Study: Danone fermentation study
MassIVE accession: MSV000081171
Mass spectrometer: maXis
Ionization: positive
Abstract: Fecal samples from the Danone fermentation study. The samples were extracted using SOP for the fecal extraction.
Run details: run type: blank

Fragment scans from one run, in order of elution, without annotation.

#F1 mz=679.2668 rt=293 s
peaks:
  136.0033: 4
  225.0134: 3
  280.9973: 3
  325.9295: 6
  336.7160: 3
  337.1049: 51
  338.1053: 13
  363.7961: 3
  365.0540: 4
  365.1353: 100
  366.0990: 3
  366.1372: 23
  367.1522: 4
  440.8590: 4
  473.0595: 4
  478.7920: 3
  481.2241: 5
  532.9567: 3
  553.0646: 3
  637.4042: 5
  649.0139: 4
  658.9824: 5

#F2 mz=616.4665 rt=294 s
peaks:
  117.0877: 30
  175.1303: 66
  197.0094: 34
  223.0726: 30
  233.1753: 100
  251.2007: 39
  269.9206: 36
  273.0910: 25
  278.8250: 30
  284.9031: 46
  291.2210: 66
  337.1058: 76
  349.2603: 29
  355.0255: 25
  388.1238: 63
  409.0116: 26
  539.8494: 26
  563.3681: 28
  582.0089: 25
  599.3672: 37
  614.9466: 33
  616.4634: 87

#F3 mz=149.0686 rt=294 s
peaks:
  105.0339: 100
  123.9686: 9
  134.0786: 12
  134.1046: 18
  135.1037: 74
  136.1077: 8

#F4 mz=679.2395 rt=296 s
peaks:
  190.0015: 3
  337.0637: 6
  337.1033: 34
  338.1075: 6
  365.0175: 4
  365.1346: 100
  366.1401: 25
  382.7271: 3
  500.8584: 3

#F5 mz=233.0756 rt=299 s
peaks:
  116.9898: 7
  117.0704: 7
  164.9431: 6
  179.0050: 10
  205.0763: 6
  209.0611: 6
  214.0875: 6
  215.0168: 9
  216.0173: 6
  233.0779: 100

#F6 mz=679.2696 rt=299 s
peaks:
  100.9483: 3
  101.0590: 4
  132.9879: 3
  215.0208: 5
  232.9297: 5
  327.1637: 4
  337.0442: 3
  337.1031: 50
  338.1078: 19
  339.1031: 3
  342.8735: 4
  365.1364: 100
  366.1384: 41
  367.0897: 4
  367.1395: 7
  367.1812: 4
  371.0764: 4
  509.7582: 5
  532.3063: 3
  576.9419: 3
  633.0728: 4

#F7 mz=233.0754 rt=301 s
peaks:
  119.0468: 8
  179.0023: 6
  187.0017: 8
  209.0708: 16
  233.0787: 100

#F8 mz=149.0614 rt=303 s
peaks:
  80.9457: 3
  105.0316: 20
  134.0934: 3
  135.1059: 32
  149.0595: 100

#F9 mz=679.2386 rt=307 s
peaks:
  149.0519: 3
  206.9989: 3
  213.8255: 3
  236.8234: 3
  240.9665: 3
  324.9803: 4
  333.1175: 3
  337.0539: 5
  337.1052: 62
  338.1016: 8
  365.1331: 100
  366.1393: 20
  367.1378: 5
  369.0619: 3
  383.9621: 3
  428.8227: 3
  446.9554: 3
  511.0062: 4
  640.0374: 3
  676.4537: 4
  677.3624: 4
  677.5060: 3

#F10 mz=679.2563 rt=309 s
peaks:
  218.9171: 6
  226.9463: 4
  233.0800: 4
  235.8799: 5
  243.1100: 4
  256.9569: 4
  275.1848: 6
  312.8277: 4
  337.1040: 50
  338.1106: 6
  365.0687: 4
  365.1384: 100
  366.1399: 36
  366.2017: 4
  468.9992: 4
  545.8458: 5
  610.7943: 4
  614.8710: 6
  623.0208: 4
  630.9678: 5
  642.0446: 5
  677.0754: 5

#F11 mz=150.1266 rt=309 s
peaks:
  105.0336: 3
  106.0504: 1
  122.0938: 1
  130.0836: 1
  133.9322: 1
  134.0951: 1
  135.1025: 10
  150.1275: 100

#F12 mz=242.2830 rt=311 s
peaks:
  85.0981: 10
  135.1186: 6
  156.9872: 7
  181.0875: 6
  195.9526: 5
  199.2278: 6
  199.7970: 13
  215.0229: 9
  220.0405: 7
  237.0286: 6
  240.1477: 8
  242.2817: 100

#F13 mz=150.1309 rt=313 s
peaks:
  105.0337: 6
  105.0510: 2
  106.0469: 1
  123.0996: 1
  134.0972: 2
  135.1024: 12
  136.1106: 1
  146.0275: 1
  150.1272: 100

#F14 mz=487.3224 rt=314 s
peaks:
  167.1062: 8
  222.2724: 8
  222.9360: 8
  282.9138: 9
  298.8360: 9
  365.1367: 19
  396.0355: 9
  405.9689: 8
  409.9124: 8
  410.8075: 9
  412.2876: 8
  439.0047: 6
  449.0535: 7
  453.0529: 5
  476.8165: 5
  487.3230: 100

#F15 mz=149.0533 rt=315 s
peaks:
  105.0334: 100
  134.0995: 19
  135.1050: 72

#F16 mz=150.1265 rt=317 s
peaks:
  105.0345: 5
  108.0779: 1
  122.0888: 1
  133.0762: 1
  135.0838: 1
  135.1042: 12
  136.1006: 1
  150.1274: 100

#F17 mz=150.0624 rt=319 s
peaks:
  97.0791: 10
  98.0311: 11
  105.0320: 15
  117.0575: 10
  120.0763: 11
  134.0952: 19
  135.1035: 100
  136.1134: 12
  150.0645: 23

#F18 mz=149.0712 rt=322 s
peaks:
  104.8866: 17
  105.0347: 89
  107.9703: 26
  120.0789: 12
  134.0941: 13
  135.1059: 100

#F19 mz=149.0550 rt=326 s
peaks:
  84.9609: 3
  90.9758: 4
  105.0330: 24
  106.0368: 6
  135.1036: 21
  149.0581: 100

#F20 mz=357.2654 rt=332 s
peaks:
  99.0447: 10
  121.0318: 6
  123.0379: 7
  130.9689: 5
  156.0921: 9
  163.0752: 8
  178.9396: 7
  220.9342: 5
  282.8921: 6
  288.9186: 7
  315.1963: 10
  320.0246: 6
  328.8551: 7
  332.8819: 10
  355.2471: 6
  355.2759: 10
  355.3519: 8
  357.2636: 100

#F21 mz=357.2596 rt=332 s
peaks:
  163.0739: 15
  215.1080: 18
  223.0893: 13
  224.0207: 20
  288.9249: 12
  300.0040: 12
  341.0172: 15
  342.2850: 12
  355.2760: 100

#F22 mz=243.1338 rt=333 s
peaks:
  85.1011: 73
  116.0004: 55
  119.0328: 52
  142.9469: 61
  158.9683: 55
  194.9493: 79
  203.0633: 58
  210.9800: 100
  223.2100: 64

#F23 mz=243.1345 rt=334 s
peaks:
  87.0432: 5
  105.0458: 5
  150.0601: 11
  180.0238: 7
  213.9718: 5
  219.0041: 13
  243.1359: 100

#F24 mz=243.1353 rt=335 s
peaks:
  105.0181: 5
  107.9678: 7
  132.9808: 5
  136.9312: 5
  140.1385: 8
  224.0938: 8
  225.1830: 6
  231.9933: 8
  243.1358: 100

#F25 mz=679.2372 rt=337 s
peaks:
  164.9188: 7
  178.2022: 5
  242.0721: 4
  328.8979: 3
  336.9829: 5
  337.1085: 78
  338.1081: 22
  339.1035: 4
  365.0919: 6
  365.1367: 100
  366.0090: 3
  366.1331: 26
  370.1460: 4
  372.1635: 3
  398.7947: 6
  452.9994: 5
  534.0795: 4
  542.7745: 3
  549.0043: 4
  586.0515: 4
  655.0491: 3
  658.8521: 3

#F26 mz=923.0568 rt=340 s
peaks:
  227.9310: 7
  245.9381: 14
  247.9320: 21
  248.9167: 9
  319.9330: 13
  321.9299: 20
  339.9364: 11
  341.9412: 7
  431.9409: 13
  433.9418: 17
  451.9496: 7
  453.9506: 21
  454.9487: 11
  523.9540: 11
  563.9631: 9
  565.9675: 32
  657.9605: 10
  675.9901: 11
  677.9785: 71
  678.9811: 9
  789.9902: 100
  790.9944: 12

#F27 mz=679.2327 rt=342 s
peaks:
  186.9130: 5
  306.2246: 4
  320.8943: 4
  322.8921: 5
  330.9137: 5
  337.0650: 7
  337.0995: 49
  338.1172: 6
  339.0867: 4
  339.1136: 5
  354.8250: 5
  365.1332: 100
  366.1012: 4
  366.1416: 19
  367.1451: 6
  374.8917: 4
  380.9560: 5
  404.8084: 4
  499.0812: 5
  524.9414: 4
  649.1357: 4
  676.5234: 4

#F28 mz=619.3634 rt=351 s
peaks:
  176.0550: 6
  184.1095: 4
  198.0894: 4
  200.9364: 5
  202.0600: 5
  221.0475: 8
  337.0869: 5
  342.8445: 7
  342.8666: 5
  353.2532: 7
  382.7369: 6
  401.2058: 7
  451.0340: 5
  455.9942: 5
  502.4377: 7
  555.7436: 7
  558.0317: 5
  559.0113: 5
  564.0173: 5
  578.9861: 5
  605.0895: 8
  619.3649: 100

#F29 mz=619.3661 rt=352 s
peaks:
  200.0989: 6
  250.9142: 6
  271.9729: 7
  308.9377: 6
  336.9631: 5
  363.0000: 8
  365.1333: 7
  370.8552: 6
  474.2680: 5
  475.0432: 8
  505.2672: 7
  527.3499: 11
  542.7992: 8
  571.1622: 7
  573.2674: 6
  573.3818: 13
  577.0187: 5
  577.0556: 7
  580.9022: 7
  607.4261: 7
  616.2200: 6
  619.3685: 100

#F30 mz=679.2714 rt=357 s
peaks:
  119.0883: 4
  245.0921: 4
  283.9746: 4
  337.1052: 36
  338.1115: 12
  365.1367: 100
  366.1393: 18
  367.1425: 4

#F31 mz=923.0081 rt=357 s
peaks:
  175.9881: 4
  245.9368: 8
  246.9206: 6
  247.9339: 14
  250.9055: 5
  299.9268: 4
  319.9316: 9
  321.9272: 18
  341.9337: 6
  433.9425: 5
  451.9536: 4
  453.9496: 7
  545.9573: 11
  563.9680: 5
  565.9594: 19
  657.9719: 5
  677.9755: 40
  678.9689: 6
  769.9820: 5
  789.9897: 53
  790.9928: 5
  923.0129: 100

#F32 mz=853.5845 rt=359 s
peaks:
  221.8503: 8
  317.9398: 6
  366.1440: 5
  384.8595: 8
  453.8110: 6
  511.2383: 7
  548.7704: 6
  641.0510: 5
  659.5632: 9
  727.7002: 6
  739.0916: 6
  767.0341: 8
  786.9954: 6
  808.0024: 17
  808.9681: 8
  848.8766: 8
  849.6180: 6
  850.0445: 24
  850.6436: 7
  851.0259: 9
  851.3086: 5
  853.5807: 100

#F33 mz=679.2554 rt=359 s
peaks:
  173.1325: 4
  217.8664: 5
  250.9415: 4
  268.9323: 4
  274.9207: 4
  282.2794: 3
  285.0797: 4
  337.0063: 5
  337.1037: 46
  338.0994: 11
  361.2427: 3
  365.1363: 100
  365.9875: 5
  366.1408: 16
  367.1446: 3
  404.8837: 3
  465.2209: 3
  556.7737: 5
  580.9884: 3
  677.4448: 4

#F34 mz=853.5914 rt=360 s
peaks:
  202.9988: 14
  205.0458: 10
  215.9629: 8
  266.9019: 9
  312.8581: 11
  313.1488: 10
  321.7173: 10
  391.9667: 9
  421.0759: 12
  421.2340: 10
  461.0549: 10
  628.7047: 9
  675.9704: 12
  695.0173: 10
  728.8421: 8
  789.9768: 10
  805.7012: 10
  807.9935: 33
  809.0050: 9
  817.0654: 14
  850.0524: 14
  853.5908: 100

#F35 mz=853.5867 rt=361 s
peaks:
  120.9902: 6
  128.9547: 6
  218.9218: 4
  225.9942: 5
  233.0744: 8
  248.9121: 4
  252.9898: 4
  260.8420: 4
  278.9380: 4
  307.9991: 4
  337.1027: 7
  376.8864: 4
  384.8033: 4
  388.9789: 4
  449.9534: 4
  505.2946: 5
  653.1017: 6
  807.9924: 25
  849.6432: 5
  850.0507: 9
  850.0981: 5
  853.5817: 100

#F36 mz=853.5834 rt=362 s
peaks:
  200.1380: 4
  258.0943: 4
  333.8479: 3
  379.0447: 3
  424.8925: 4
  432.9314: 3
  502.7797: 4
  522.8229: 2
  530.8292: 3
  543.9724: 3
  565.2181: 4
  634.3659: 3
  650.3691: 4
  675.9954: 4
  690.7930: 3
  738.0705: 5
  779.1273: 3
  782.9050: 2
  807.9995: 12
  850.0512: 6
  851.0452: 3
  853.5890: 100

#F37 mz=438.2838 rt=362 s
peaks:
  82.0721: 4
  160.9559: 5
  203.1046: 5
  209.1743: 6
  258.9255: 5
  260.8561: 9
  266.9787: 5
  269.0412: 5
  285.0306: 5
  291.1829: 4
  312.8910: 6
  315.0133: 5
  319.0321: 5
  324.8798: 5
  352.1564: 7
  373.1743: 4
  379.1862: 4
  381.1137: 6
  389.0521: 7
  394.8651: 6
  422.8189: 4
  438.2890: 100

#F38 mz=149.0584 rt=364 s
peaks:
  105.0335: 26
  109.7597: 9
  135.1040: 100
  149.0586: 98

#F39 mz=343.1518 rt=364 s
peaks:
  80.9500: 6
  105.0304: 22
  106.0368: 5
  163.0755: 100
  164.0764: 20
  171.1348: 7
  192.8899: 5
  203.0557: 8
  273.1770: 7
  287.1469: 7
  288.9568: 5
  298.2212: 5
  314.9931: 5
  325.3343: 6

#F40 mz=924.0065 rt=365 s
peaks:
  565.9643: 4
  677.9719: 7
  789.9947: 10
  922.0120: 100
  924.0106: 3

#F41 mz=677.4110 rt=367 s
peaks:
  87.0293: 4
  139.0806: 4
  306.6895: 4
  337.1050: 75
  338.1078: 19
  365.1347: 100
  365.2040: 4
  366.1388: 27
  367.1458: 6
  460.9024: 5
  541.7948: 3
  619.0140: 4
  631.3934: 5
  632.4131: 6
  677.4097: 40

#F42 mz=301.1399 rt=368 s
peaks:
  142.9472: 7
  152.1032: 5
  161.0219: 5
  175.1492: 7
  181.0496: 4
  229.9426: 9
  240.0956: 5
  242.2881: 7
  245.0813: 5
  254.8975: 4
  264.2426: 11
  299.1565: 7
  299.3513: 21
  301.1384: 100

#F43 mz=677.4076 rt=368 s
peaks:
  90.9749: 7
  140.0656: 6
  210.1260: 7
  217.0518: 5
  222.8856: 5
  288.9259: 7
  316.9366: 8
  337.0543: 5
  337.1057: 52
  338.1122: 12
  347.1263: 5
  365.1330: 100
  366.1396: 21
  366.7914: 6
  379.0389: 7
  450.7462: 5
  484.8065: 6
  487.0220: 6
  487.2775: 9
  585.3926: 7
  634.4106: 5
  677.4144: 69

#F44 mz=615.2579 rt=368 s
peaks:
  127.0133: 4
  128.9585: 14
  148.0396: 5
  186.9138: 4
  246.9194: 4
  273.9597: 9
  333.1472: 5
  337.1055: 100
  338.1109: 15
  339.1104: 6
  360.0761: 9
  378.8669: 5
  387.3720: 4
  448.7826: 4
  465.8168: 4
  481.1830: 5
  511.8148: 5
  527.5969: 5
  546.9781: 6
  562.9184: 6
  612.2064: 4
  612.3368: 4

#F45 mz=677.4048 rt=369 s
peaks:
  87.0444: 5
  163.0768: 5
  185.0777: 5
  219.1388: 5
  244.8634: 6
  337.1031: 91
  338.0680: 5
  338.1077: 21
  339.1075: 9
  365.1354: 100
  365.1782: 8
  366.1366: 33
  367.1297: 9
  540.3627: 5
  573.3569: 9
  596.7438: 7
  628.8079: 5
  631.4044: 13
  632.3997: 12
  654.0991: 7
  672.4020: 7
  677.4049: 95

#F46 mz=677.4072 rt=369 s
peaks:
  188.9049: 4
  194.9394: 5
  200.9507: 6
  226.9561: 4
  288.8060: 4
  337.1055: 55
  338.1086: 22
  365.0856: 4
  365.1368: 100
  366.1404: 18
  367.1461: 4
  385.8475: 4
  396.0620: 4
  405.0997: 4
  458.9241: 4
  473.2733: 4
  541.1500: 5
  560.7441: 4
  631.3986: 10
  632.4108: 7
  632.9412: 4
  677.4098: 32

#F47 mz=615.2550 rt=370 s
peaks:
  143.0061: 7
  170.1008: 7
  182.0316: 7
  243.9371: 6
  254.8955: 7
  258.9024: 7
  312.8526: 7
  336.9500: 9
  337.1038: 100
  338.1054: 23
  339.1080: 10
  353.9108: 7
  359.8438: 8
  413.8707: 8
  426.7883: 8
  463.2052: 8
  463.8894: 11
  532.4164: 11
  542.9745: 8
  553.1177: 7
  554.8678: 7
  559.8044: 7

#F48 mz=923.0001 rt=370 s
peaks:
  175.9897: 4
  185.9504: 6
  227.9247: 4
  229.9227: 9
  247.9339: 18
  248.9153: 8
  250.9138: 4
  319.9316: 8
  321.9291: 15
  339.9415: 7
  370.9709: 5
  453.9458: 13
  543.9642: 6
  545.9552: 7
  565.9652: 17
  566.9658: 7
  657.9778: 6
  677.9757: 31
  678.9658: 4
  789.9927: 48
  790.9933: 12
  923.0107: 100

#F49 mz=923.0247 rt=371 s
peaks:
  175.9854: 6
  229.9200: 4
  247.9314: 8
  250.9142: 8
  256.9631: 4
  259.9320: 5
  299.9267: 5
  319.9340: 7
  321.9297: 21
  339.9365: 5
  341.9362: 5
  342.9322: 5
  453.9488: 7
  545.9591: 9
  563.9690: 4
  565.9643: 23
  657.9711: 11
  676.9800: 4
  677.9717: 34
  789.9859: 55
  791.0272: 6
  923.0144: 100

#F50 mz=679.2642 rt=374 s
peaks:
  132.9209: 7
  135.0073: 7
  241.0495: 4
  256.9682: 4
  301.8517: 5
  323.1877: 5
  337.1054: 54
  338.0999: 7
  365.1342: 100
  366.1407: 22
  367.1419: 4
  368.1317: 6
  369.0685: 5
  418.8923: 4
  472.8990: 5
  483.9316: 4
  491.4588: 6
  530.9160: 5
  566.9274: 4
  631.4153: 4
  677.4127: 16
  679.2730: 5

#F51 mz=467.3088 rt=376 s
peaks:
  117.0909: 6
  164.9291: 7
  178.9872: 4
  191.0826: 7
  200.9753: 8
  205.0397: 5
  221.0483: 5
  226.9543: 6
  235.1006: 9
  335.2307: 5
  337.1081: 5
  347.3610: 8
  370.8341: 4
  386.8045: 5
  396.9473: 5
  404.8788: 7
  451.3112: 5
  459.3432: 4
  462.7746: 5
  464.2986: 8
  465.2499: 11
  467.3095: 100

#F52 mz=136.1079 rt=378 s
peaks:
  92.0484: 77
  107.0253: 93
  121.0902: 100

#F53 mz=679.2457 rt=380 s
peaks:
  124.0347: 3
  308.8655: 4
  337.1058: 46
  338.1129: 10
  365.1376: 100
  366.1398: 21
  469.2037: 3
  677.4034: 12

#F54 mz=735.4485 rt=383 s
peaks:
  157.0120: 6
  202.9229: 7
  277.0107: 5
  337.1046: 8
  421.0387: 4
  428.8152: 8
  471.1919: 5
  491.4840: 6
  564.1577: 6
  632.4233: 5
  648.7197: 5
  664.8394: 5
  668.6650: 8
  681.7487: 6
  685.8300: 5
  689.4532: 18
  692.4713: 5
  704.5438: 6
  722.6938: 4
  723.6589: 6
  733.3591: 9
  735.4507: 100

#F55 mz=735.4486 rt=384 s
peaks:
  164.9275: 4
  204.1228: 5
  233.9390: 4
  309.0465: 6
  310.8868: 6
  337.1772: 5
  362.9970: 5
  376.8831: 4
  421.2178: 4
  478.8593: 5
  530.7641: 4
  546.8362: 4
  564.7397: 4
  576.8124: 4
  587.3384: 4
  592.7527: 6
  601.4088: 5
  633.4204: 4
  689.4543: 15
  689.7527: 5
  691.4585: 5
  735.4547: 100

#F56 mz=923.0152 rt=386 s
peaks:
  175.9845: 4
  245.9345: 4
  247.9343: 10
  248.9152: 4
  249.9258: 4
  250.9128: 7
  256.9684: 5
  321.9286: 11
  341.9347: 9
  431.9416: 3
  453.9435: 13
  454.9290: 4
  523.9538: 4
  545.9567: 8
  565.9674: 10
  657.9841: 6
  675.9802: 4
  677.9756: 39
  678.9877: 3
  789.9874: 49
  790.9964: 10
  923.0133: 100

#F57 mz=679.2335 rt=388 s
peaks:
  139.0365: 3
  158.9674: 5
  200.9462: 6
  290.8838: 3
  313.8406: 3
  316.8782: 3
  337.1036: 39
  338.1077: 4
  365.0301: 3
  365.1346: 100
  366.1416: 17
  367.1433: 7
  404.9244: 4
  488.8304: 3
  552.8276: 3
  677.4048: 6
  677.4471: 3

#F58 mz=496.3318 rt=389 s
peaks:
  117.0892: 6
  145.0568: 6
  164.9281: 6
  191.9714: 7
  201.0717: 7
  222.8732: 7
  244.8613: 6
  269.1184: 7
  273.1741: 7
  284.8523: 6
  287.0197: 10
  314.9445: 6
  337.1032: 9
  380.8313: 5
  426.9742: 7
  448.8228: 9
  450.1449: 5
  493.2975: 13
  494.2310: 6
  494.3837: 8
  494.5820: 8
  496.3304: 100

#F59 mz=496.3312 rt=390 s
peaks:
  97.1018: 5
  117.0856: 5
  158.9680: 6
  164.9276: 7
  186.1254: 8
  226.9492: 16
  250.1787: 6
  294.9397: 3
  318.8748: 5
  318.9958: 4
  325.2593: 6
  327.1960: 5
  337.0969: 9
  346.8840: 5
  355.8392: 4
  361.8851: 4
  399.2436: 6
  430.9228: 4
  447.1924: 4
  494.4572: 4
  494.5697: 10
  496.3298: 100

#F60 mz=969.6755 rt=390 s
peaks:
  118.0937: 7
  120.9847: 8
  121.1009: 7
  138.0582: 8
  175.0299: 7
  226.9517: 22
  240.8968: 9
  244.8797: 9
  365.1393: 8
  553.7536: 9
  580.6973: 10
  617.9358: 8
  629.3653: 10
  632.7587: 16
  654.7790: 11
  727.6469: 10
  766.7450: 10
  811.8211: 8
  860.9603: 11
  926.8148: 8
  965.6944: 11
  969.6675: 100

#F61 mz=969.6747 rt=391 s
peaks:
  201.0747: 8
  254.8592: 7
  296.8944: 7
  304.8282: 9
  337.1042: 12
  366.9234: 7
  437.2064: 11
  461.1927: 10
  530.7443: 6
  600.7501: 7
  716.0337: 8
  734.7848: 8
  765.7170: 7
  791.2809: 7
  794.8038: 7
  844.1052: 7
  860.8247: 8
  901.3926: 7
  906.8768: 7
  909.9722: 7
  965.2608: 7
  969.6746: 100

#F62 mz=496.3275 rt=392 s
peaks:
  89.0579: 4
  90.9736: 5
  151.1467: 4
  158.9616: 7
  186.1260: 6
  215.0195: 5
  226.9477: 14
  257.2508: 4
  263.1271: 4
  265.0912: 5
  266.8801: 5
  327.2063: 4
  355.1919: 4
  356.1942: 4
  362.9335: 5
  390.1141: 9
  400.8144: 4
  430.9124: 7
  463.2963: 4
  493.8240: 4
  494.5792: 9
  496.3300: 100

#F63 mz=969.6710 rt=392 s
peaks:
  164.9306: 7
  221.1354: 6
  226.9606: 17
  288.9148: 6
  294.9310: 6
  345.0007: 6
  373.8834: 6
  424.8427: 7
  430.9181: 6
  515.0152: 6
  515.0773: 6
  588.9797: 8
  604.7374: 14
  611.0331: 9
  705.0697: 7
  759.0010: 7
  837.7737: 6
  865.0151: 6
  876.0649: 12
  925.6382: 6
  965.7165: 8
  969.6747: 100
